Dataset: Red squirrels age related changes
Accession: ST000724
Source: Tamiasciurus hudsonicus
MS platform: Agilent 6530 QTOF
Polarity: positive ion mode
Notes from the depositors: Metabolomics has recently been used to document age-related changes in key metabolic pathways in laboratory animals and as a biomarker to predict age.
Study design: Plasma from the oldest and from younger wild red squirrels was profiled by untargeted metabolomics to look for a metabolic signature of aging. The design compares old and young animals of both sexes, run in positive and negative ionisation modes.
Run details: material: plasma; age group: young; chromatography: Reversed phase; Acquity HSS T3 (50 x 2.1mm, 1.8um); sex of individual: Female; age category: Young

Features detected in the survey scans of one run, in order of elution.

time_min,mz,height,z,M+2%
24.55,772.585,7.2e3,1,-
24.56,766.540,1.4e4,1,-
24.56,815.562,3.6e3,2,-
24.63,790.571,6.6e3,1,-
24.64,803.554,1.4e4,2,-
24.64,431.388,9.8e3,1,-
24.64,812.544,8.0e3,2,-
24.64,504.346,7.1e3,1,7
24.64,430.379,4.6e3,-,-
24.64,337.167,4.5e3,1,-
24.64,748.534,3.8e3,1,24
24.64,617.279,3.3e3,1,-
24.64,764.524,3.1e3,1,-
24.65,820.581,1.7e4,1,-
24.65,143.959,1.0e4,-,-
24.65,420.756,4.1e3,2,-
24.65,145.954,3.8e3,-,-
24.65,842.567,3.0e3,1,-
24.66,125.986,1.6e4,-,-
24.66,184.985,8.0e3,1,43
24.66,84.960,7.6e3,-,-
24.66,168.982,6.6e3,1,-
24.66,753.586,5.7e3,1,20
24.66,381.352,4.2e3,1,-
24.66,99.969,3.5e3,-,-
24.66,419.755,3.1e3,2,-
24.66,140.995,2.8e3,-,-
24.66,820.587,1.6e4,1,-
24.66,423.769,4.5e3,2,-
24.66,815.555,4.2e3,2,-
24.69,591.265,5.3e3,1,14
24.70,925.515,2.9e3,1,34
24.71,788.569,1.8e4,-,-
24.71,789.561,7.4e3,-,-
24.71,781.568,4.8e3,-,-
24.71,858.596,4.1e3,1,-
24.71,718.576,5.8e3,1,15
24.72,837.598,3.6e3,-,-
24.73,724.529,1.1e4,1,18
24.73,815.569,4.1e3,-,-
24.74,816.584,1.0e4,1,-
24.74,417.770,6.3e3,2,-
24.74,754.549,3.2e3,1,-
24.76,764.557,4.5e3,1,-
24.76,605.279,4.5e3,1,18
24.76,776.579,4.1e3,-,-
24.78,492.345,7.4e3,1,-
24.78,337.167,5.6e3,1,41
24.78,798.055,4.3e3,-,-
24.78,414.756,3.8e3,2,-
24.78,814.058,3.1e3,-,-
24.79,792.059,7.1e3,-,-
24.79,800.559,4.5e3,2,-
24.81,168.982,1.2e4,-,-
24.81,813.600,1.0e4,-,-
24.81,433.765,2.9e3,2,-
24.81,182.973,2.9e3,-,-
24.81,84.960,1.4e4,-,-
24.81,186.981,6.4e3,1,-
24.81,820.055,4.4e3,1,-
24.81,817.061,3.9e3,2,-
24.81,413.761,3.1e3,-,-
24.82,424.777,1.6e4,2,-
24.82,145.955,8.1e3,1,17
24.82,141.959,6.5e3,-,-
24.82,816.571,5.5e3,1,-
24.82,504.344,4.7e3,1,-
24.82,127.957,4.0e3,-,-
24.82,173.962,3.6e3,-,-
24.82,829.567,3.5e3,2,-
24.82,413.757,3.4e3,-,-
24.82,830.063,3.2e3,1,51
24.82,363.182,3.1e3,1,39
24.82,101.965,3.0e3,-,-
24.82,825.555,2.8e3,2,-
24.83,184.985,1.7e4,-,-
24.83,856.580,1.3e4,1,-
24.83,403.772,7.5e3,2,-
24.83,99.969,7.3e3,-,-
24.83,814.577,7.1e3,-,-
24.83,140.995,6.3e3,-,-
24.83,412.762,4.9e3,2,-
24.84,804.565,6.8e3,2,-
24.84,822.597,6.1e3,-,-
24.85,757.621,1.3e4,-,-
24.85,840.584,3.9e3,-,-
24.86,750.544,6.8e3,1,22
24.86,400.274,1.2e4,-,-
24.86,788.551,5.5e3,-,-
24.93,788.545,9.3e3,2,-
24.93,771.576,5.4e3,2,-
24.93,781.057,4.6e3,1,-
24.93,790.558,4.0e3,1,-
24.94,478.330,1.5e4,1,7
24.94,339.183,8.1e3,1,40
24.94,591.262,5.4e3,1,11
24.94,781.574,5.3e3,-,-
24.94,407.756,4.4e3,2,-
24.94,421.268,4.2e3,2,-
24.95,804.564,4.3e3,2,-
24.95,726.543,3.8e3,1,22
24.96,806.570,6.6e3,1,-
24.96,168.983,1.2e4,-,-
24.96,758.572,1.0e4,-,-
24.96,817.064,6.7e3,-,-
24.96,99.969,6.3e3,-,-
24.96,797.067,5.6e3,-,-
24.96,820.070,3.4e3,-,-
24.96,806.056,2.9e3,1,58
24.97,84.960,1.4e4,-,-
24.97,426.766,3.8e3,2,-
24.97,826.053,3.4e3,1,-
24.98,416.780,1.4e4,2,-
24.98,145.955,7.4e3,1,-
24.98,425.766,7.0e3,2,-
24.98,506.361,5.9e3,-,-
24.98,834.074,5.5e3,-,-
24.98,842.566,3.3e3,2,-
24.98,825.566,3.2e3,-,-
24.98,101.965,2.9e3,-,-
24.99,436.778,1.8e4,2,-
24.99,184.985,1.5e4,1,41
24.99,141.959,5.7e3,-,-
24.99,838.603,3.9e3,-,-
24.99,127.957,3.8e3,-,-
24.99,853.569,3.7e3,2,-
24.99,445.764,3.2e3,2,-
24.99,116.986,3.2e3,-,-
24.99,619.293,3.2e3,-,-
25.00,143.959,1.8e4,-,-
25.00,140.995,5.7e3,-,-
25.00,182.972,2.8e3,-,-
25.01,820.584,9.2e3,1,-
25.01,774.601,7.0e3,1,-
25.01,732.590,4.5e3,-,-
25.01,752.559,3.6e3,1,-
25.01,173.962,3.0e3,-,-
25.02,745.615,7.3e3,1,11
25.02,822.596,6.3e3,1,-
25.02,404.781,4.7e3,2,-
25.02,829.571,4.4e3,2,-
25.02,810.076,3.2e3,-,-
25.02,504.346,8.3e3,1,-
25.02,814.568,5.6e3,-,-
25.02,807.067,3.0e3,-,-
25.03,424.777,9.1e3,2,-
25.03,805.571,6.9e3,2,-
25.03,826.560,3.5e3,2,-
25.04,818.072,6.6e3,1,-
25.10,768.555,6.4e3,1,-
25.20,744.557,1.6e4,1,12
25.21,815.056,6.6e3,2,-
25.22,805.572,1.8e4,2,-
25.22,421.762,5.7e3,-,-
25.22,818.068,4.0e3,-,-
25.22,817.572,6.3e3,2,-
25.22,815.062,5.7e3,2,-
25.22,434.274,4.5e3,1,13
25.22,761.590,4.3e3,-,-
25.22,766.540,3.5e3,-,-
25.22,827.068,3.2e3,-,-
25.23,782.596,1.4e4,1,-
25.23,506.362,1.2e4,-,-
25.23,421.766,6.0e3,-,-
25.23,424.778,5.6e3,2,-
25.23,839.609,5.4e3,-,-
25.23,820.599,4.5e3,-,-
25.23,804.579,3.8e3,-,-
25.23,840.067,3.1e3,-,-
25.24,720.591,8.4e3,1,12
25.24,337.168,6.6e3,-,-
25.24,437.786,5.6e3,2,-
25.24,830.576,4.7e3,2,-
25.24,821.076,3.2e3,-,-
25.25,420.763,4.4e3,2,-
25.25,870.556,3.3e3,-,-
25.25,422.764,2.8e3,2,-
25.26,827.570,4.0e3,2,-
25.26,766.561,3.2e3,1,-
25.26,834.081,3.2e3,-,-
25.27,745.585,4.8e3,-,-
25.27,795.599,3.9e3,-,-
25.27,823.597,3.4e3,-,-
25.27,809.075,9.4e3,-,-
25.27,799.579,6.2e3,2,-
25.27,802.590,4.3e3,-,-
25.28,803.080,3.7e3,2,-
25.29,758.594,1.6e4,1,-
25.29,815.617,9.9e3,-,-
25.29,819.078,6.2e3,-,-
25.29,816.596,4.8e3,-,-
25.29,828.570,3.6e3,2,-
25.30,406.778,1.1e4,2,-
25.30,339.173,4.2e3,1,-
25.30,532.376,4.0e3,1,-
25.30,492.347,3.3e3,1,-
25.31,822.083,6.4e3,1,-
25.31,780.579,5.9e3,1,-
25.31,832.089,2.8e3,-,-
25.32,876.562,2.9e3,-,-
25.33,820.616,1.7e4,-,-
25.33,821.608,1.2e4,-,-
25.33,760.588,9.3e3,-,-
25.34,780.563,5.5e3,-,-
25.34,866.541,3.7e3,1,-
25.34,645.308,3.1e3,1,-
25.35,840.582,9.6e3,1,-
25.35,842.600,9.0e3,1,25
25.35,782.579,8.7e3,1,-
25.35,792.587,3.7e3,-,-
25.36,771.601,3.1e3,-,-
25.37,669.559,8.1e3,1,14
25.37,776.567,1.3e4,1,20
25.37,799.566,4.1e3,-,-
25.37,603.299,3.9e3,1,-
25.37,663.497,3.6e3,1,-
25.38,825.606,4.9e3,-,-
25.38,807.574,3.9e3,2,-
25.38,401.767,3.6e3,2,-
25.39,392.781,7.9e3,2,-
25.39,401.769,3.9e3,2,-
25.40,799.082,3.8e3,-,-
25.40,802.091,2.9e3,-,-
25.42,914.542,2.9e3,-,-
25.42,831.585,1.3e4,2,-
25.42,781.610,5.3e3,-,-
25.42,447.281,4.0e3,1,22
25.42,433.771,3.7e3,-,-
25.43,835.091,1.4e4,-,-
25.43,363.183,6.2e3,1,38
25.43,434.772,5.5e3,2,-
25.43,841.075,4.9e3,2,-
25.43,507.363,4.3e3,1,-
25.43,833.087,4.2e3,-,-
25.43,896.565,3.8e3,-,-
25.45,796.615,1.7e4,-,-
25.45,843.587,5.7e3,2,-
25.45,853.570,2.8e3,2,-
25.46,818.596,1.0e4,-,-
25.47,437.785,8.6e3,2,-
25.47,839.616,4.9e3,-,-
25.47,847.092,3.9e3,-,-
25.48,416.778,3.0e3,2,-
25.50,902.576,3.0e3,-,-
25.50,617.513,2.9e3,1,-
25.51,774.548,1.0e4,1,-
25.52,395.758,2.8e3,-,-
25.52,664.459,4.2e3,-,-
25.53,846.597,1.7e4,1,21
25.53,685.436,1.5e4,1,13
25.53,663.456,9.2e3,1,-
25.53,736.543,5.4e3,1,16
25.54,842.601,1.4e4,1,-
25.54,782.572,5.8e3,-,-
25.54,708.511,3.7e3,1,-
25.54,431.785,2.9e3,2,-
25.55,400.778,3.9e3,-,-
25.56,793.587,4.5e3,-,-
25.56,835.078,3.4e3,1,-
25.57,770.604,1.3e4,1,-
25.57,792.586,8.6e3,1,-
25.57,780.560,5.2e3,-,-
25.57,778.575,1.1e4,1,-
25.58,806.574,4.1e3,-,-
25.58,176.953,3.7e3,-,-
25.59,728.559,1.6e4,1,14
25.59,419.785,8.8e3,2,-
25.59,750.541,8.2e3,1,-
25.59,823.088,3.1e3,-,-
25.60,670.561,8.3e3,-,-
25.60,633.310,4.0e3,1,21
25.61,862.621,4.4e3,-,-
25.61,880.553,3.8e3,1,54
25.62,861.612,4.2e3,-,-
25.62,133.930,3.8e3,-,-
25.62,603.301,3.5e3,1,-
25.62,840.613,3.2e3,-,-
25.62,835.083,3.0e3,-,-
25.62,884.595,3.0e3,-,-
25.62,894.542,3.0e3,1,-
25.62,902.565,2.8e3,1,-
25.62,669.558,1.6e4,-,-
25.62,844.616,7.3e3,1,-
25.62,174.958,5.8e3,-,-
25.62,880.560,3.8e3,1,-
25.62,828.584,3.2e3,-,-
25.63,892.552,4.6e3,-,-
25.64,182.970,5.6e3,-,-
25.64,369.351,5.3e3,1,-
25.64,640.496,3.2e3,1,-
25.65,876.560,3.1e3,1,-
25.66,605.312,7.0e3,1,-
25.67,417.787,1.4e4,2,-
25.67,426.775,6.0e3,2,-
25.67,870.555,3.4e3,-,-
25.68,815.095,4.4e3,2,-
25.69,812.089,5.6e3,-,-
25.70,754.574,1.2e4,1,16
25.70,776.561,5.4e3,-,-
25.71,785.642,4.1e3,-,-
25.71,890.536,3.6e3,1,-
25.72,818.074,4.7e3,-,-
25.72,792.620,3.8e3,-,-
25.73,799.602,8.2e3,2,-
25.74,816.574,8.9e3,2,-
25.74,809.084,7.1e3,1,-
25.74,406.293,4.2e3,2,-
25.75,339.183,1.0e4,1,44
25.75,421.771,4.8e3,1,-
25.75,435.284,4.7e3,2,-
25.76,506.361,1.8e4,1,-
25.76,838.632,1.7e4,1,19
25.76,415.778,2.9e3,-,-
25.77,405.790,7.3e3,-,-
25.77,746.573,4.0e3,1,17
25.77,730.575,1.4e4,1,15
25.77,802.605,4.1e3,2,-
25.77,841.591,2.8e3,-,-
25.79,861.618,4.0e3,-,-
25.79,890.543,3.8e3,-,-
25.80,752.557,5.9e3,1,-
25.80,872.568,4.5e3,1,44
25.81,619.294,1.1e4,1,17
25.81,878.580,4.9e3,1,-
25.82,929.543,3.4e3,1,46
25.82,868.557,9.3e3,1,54
25.83,833.641,7.3e3,-,-
25.83,834.622,5.8e3,-,-
25.83,844.618,5.3e3,-,-
25.84,822.628,8.2e3,1,-
25.86,780.558,4.2e3,1,-
25.86,845.619,3.2e3,1,-
25.87,824.617,3.1e3,-,-
25.88,820.619,7.9e3,1,-
25.89,842.603,3.9e3,1,-
25.91,760.599,4.4e3,1,22
25.92,665.519,4.4e3,-,-
25.92,826.629,3.4e3,1,-
25.92,817.648,6.5e3,-,-
25.92,185.988,3.2e3,-,-
25.93,818.633,4.4e3,-,-
25.96,610.541,5.4e3,1,14
25.96,575.504,4.4e3,1,-
25.96,638.575,2.9e3,-,-
25.97,182.969,6.1e3,-,-
25.99,760.588,3.3e3,-,-
26.00,426.793,1.2e4,2,-
26.00,894.571,5.3e3,1,53
26.01,837.107,2.8e3,-,-
26.02,860.613,1.0e4,1,21
26.07,851.710,5.9e3,1,-
26.08,821.627,2.9e3,-,-
26.09,660.556,4.2e3,1,25
26.09,688.584,2.8e3,-,-
26.10,798.637,5.4e3,-,-
26.11,799.656,4.2e3,-,-
26.11,844.620,3.7e3,1,-
26.11,647.331,3.0e3,1,-
26.12,822.636,5.9e3,1,35
26.14,877.733,3.1e3,1,53
26.15,780.571,3.4e3,1,-
26.16,603.508,4.5e3,1,17
26.17,205.988,3.3e3,-,-
26.18,182.970,6.4e3,-,-
26.20,665.585,8.6e3,-,-
26.20,616.563,4.7e3,-,-
26.20,864.650,3.1e3,1,-
26.21,619.528,6.1e3,1,14
26.21,657.488,3.7e3,1,33
26.21,699.472,3.1e3,-,-
26.22,650.574,5.3e3,1,19
26.22,664.590,1.6e4,-,-
26.22,329.243,8.3e3,2,-
26.23,760.585,2.9e3,1,25
26.24,569.369,4.7e3,1,-
26.24,748.621,4.0e3,1,-
26.25,691.533,6.7e3,-,-
26.26,840.649,4.5e3,1,23
26.27,824.630,3.5e3,1,26
26.29,802.634,7.9e3,1,-
26.31,854.727,2.9e3,1,-
26.32,185.110,2.9e3,-,-
26.37,928.746,6.2e3,-,-
26.37,853.723,5.4e3,-,-
26.38,147.954,2.8e3,-,-
26.40,393.298,3.2e3,-,-
26.42,927.742,9.4e3,-,-
26.42,689.569,3.9e3,-,-
26.42,898.718,3.5e3,-,-
26.45,810.613,3.7e3,-,-
26.48,796.618,4.7e3,1,-
26.49,774.637,1.5e4,1,-
26.49,897.722,5.4e3,-,-
26.49,809.631,2.9e3,-,-
26.50,787.660,9.9e3,1,-
26.50,732.588,4.4e3,1,16
26.50,824.653,3.2e3,-,-
26.51,591.497,8.6e3,1,10
26.54,924.799,3.2e3,-,-
26.57,629.518,2.9e3,1,-
